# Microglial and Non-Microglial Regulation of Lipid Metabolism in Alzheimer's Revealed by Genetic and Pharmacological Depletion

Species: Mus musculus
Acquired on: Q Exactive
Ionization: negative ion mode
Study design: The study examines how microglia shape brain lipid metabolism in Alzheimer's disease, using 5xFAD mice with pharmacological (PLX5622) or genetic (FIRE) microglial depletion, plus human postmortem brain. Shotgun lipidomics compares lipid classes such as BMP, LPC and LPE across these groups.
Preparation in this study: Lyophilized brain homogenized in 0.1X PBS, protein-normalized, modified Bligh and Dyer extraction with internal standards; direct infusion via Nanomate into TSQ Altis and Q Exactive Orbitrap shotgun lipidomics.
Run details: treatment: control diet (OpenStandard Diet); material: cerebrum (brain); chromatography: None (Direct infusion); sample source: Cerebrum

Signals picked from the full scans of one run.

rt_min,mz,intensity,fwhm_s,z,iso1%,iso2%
3.35,814.558,2.9e4,3,-,-,-
3.35,749.993,2.9e4,4,2,98,-
3.35,817.577,2.7e4,3,-,-,-
3.35,809.515,2.4e4,4,-,-,-
3.35,711.435,2.4e4,5,-,-,-
3.35,806.543,2.3e4,4,-,-,-
3.35,574.332,2.3e4,7,-,-,-
3.35,768.529,2.2e4,5,-,-,-
3.35,760.484,2.2e4,3,2,81,-
3.35,676.947,2.1e4,3,-,-,-
3.35,872.838,2.0e4,6,-,-,-
3.35,589.185,2.0e4,10,-,-,-
3.35,726.499,1.8e4,3,-,-,-
3.35,900.858,1.8e4,3,-,-,-
3.35,850.521,1.6e4,9,-,-,-
3.35,716.521,1.6e4,16,-,-,-
3.35,710.468,1.5e4,4,2,65,-
3.35,871.947,1.5e4,5,-,-,-
3.35,670.956,1.4e4,5,-,-,-
3.35,601.320,1.4e4,5,-,-,-
3.35,739.379,1.4e4,7,-,-,-
3.35,739.438,1.4e4,11,-,-,-
3.35,681.471,1.4e4,7,-,-,-
3.35,838.539,1.3e4,3,-,-,-
3.35,571.109,1.3e4,4,-,-,-
3.35,836.576,1.3e4,3,-,-,-
3.35,734.469,1.3e4,5,-,-,-
3.35,568.537,1.2e4,6,-,-,-
3.35,840.529,1.2e4,8,-,-,-
3.35,685.515,1.1e4,10,-,-,-
3.35,922.850,1.1e4,16,-,-,-
3.35,969.944,9.8e3,7,-,-,-
3.35,664.425,9.3e3,2,-,-,-
3.35,666.441,9.1e3,8,-,-,-
3.35,856.568,8.8e3,6,-,-,-
3.35,792.952,7.4e3,6,-,-,-
3.36,757.383,2.7e4,7,-,-,-
3.36,688.480,2.5e4,4,-,-,-
3.36,626.950,2.5e4,4,-,-,-
3.36,684.539,2.2e4,6,-,-,-
3.36,703.402,2.2e4,7,-,-,-
3.36,601.360,1.8e4,7,-,-,-
3.36,617.945,1.7e4,7,-,-,-
3.36,553.208,1.5e4,4,-,-,-
3.36,968.845,1.3e4,3,-,-,-
3.36,557.455,1.3e4,7,-,-,-
3.36,864.567,1.3e4,4,-,-,-
3.36,662.385,1.1e4,4,-,-,-
3.36,756.935,1.1e4,6,-,-,-
3.36,575.946,1.1e4,6,-,-,-
3.36,796.484,9.6e3,7,-,-,-
3.36,655.549,9.6e3,7,-,-,-
3.36,685.305,9.6e3,4,-,-,-
3.36,593.449,7.4e3,7,-,-,-
3.36,728.511,6.6e3,3,-,-,-
3.37,802.557,2.0e4,7,-,-,-
3.37,862.605,1.9e4,4,-,-,-
3.37,678.463,1.7e4,9,-,-,-
3.37,798.535,1.7e4,7,-,-,-
3.37,644.958,1.6e4,10,-,-,-
3.37,782.495,1.6e4,4,-,-,-
3.37,819.516,1.1e4,8,-,-,-
3.37,680.954,1.0e4,5,-,-,-
3.37,608.950,8.6e3,12,-,-,-
3.37,970.840,7.3e3,6,-,-,-
3.38,608.474,8.2e3,8,-,-,-
3.38,912.565,1.1e4,4,-,-,-
3.38,785.487,1.0e4,6,-,-,-
3.38,719.285,8.7e3,6,-,-,-
3.39,812.443,1.1e4,3,-,-,-
3.43,650.401,3.5e4,3,-,-,-
3.43,563.333,3.4e4,3,-,-,-
3.43,797.531,3.1e4,5,-,-,-
3.43,886.603,3.1e4,3,-,-,-
3.43,664.346,3.0e4,3,-,-,-
3.43,647.399,2.9e4,2,-,-,-
3.43,860.590,2.7e4,2,-,-,-
3.43,772.484,2.7e4,2,-,-,-
3.43,720.516,2.6e4,2,-,-,-
3.43,695.411,2.6e4,2,-,-,-
3.43,927.934,2.5e4,17,-,-,-
3.43,725.993,2.5e4,6,-,-,-
3.43,659.548,2.5e4,3,1,47,-
3.43,806.529,2.5e4,6,-,-,-
3.43,966.850,2.4e4,5,-,-,-
3.43,722.451,2.4e4,3,-,-,-
3.43,808.568,2.4e4,2,-,-,-
3.43,728.010,2.2e4,3,-,-,-
3.43,795.441,2.2e4,7,-,-,-
3.43,746.485,2.2e4,2,-,-,-
3.43,776.507,2.2e4,4,-,-,-
3.43,764.522,2.1e4,7,-,-,-
3.43,875.926,2.1e4,7,-,-,-
3.43,816.529,2.1e4,3,-,-,-
3.43,700.525,2.0e4,3,-,-,-
3.43,776.557,2.0e4,12,-,-,-
3.43,724.430,1.9e4,4,-,-,-
3.43,846.525,1.9e4,5,-,-,-
3.43,958.918,1.9e4,6,-,-,-
3.43,807.498,1.9e4,7,-,-,-
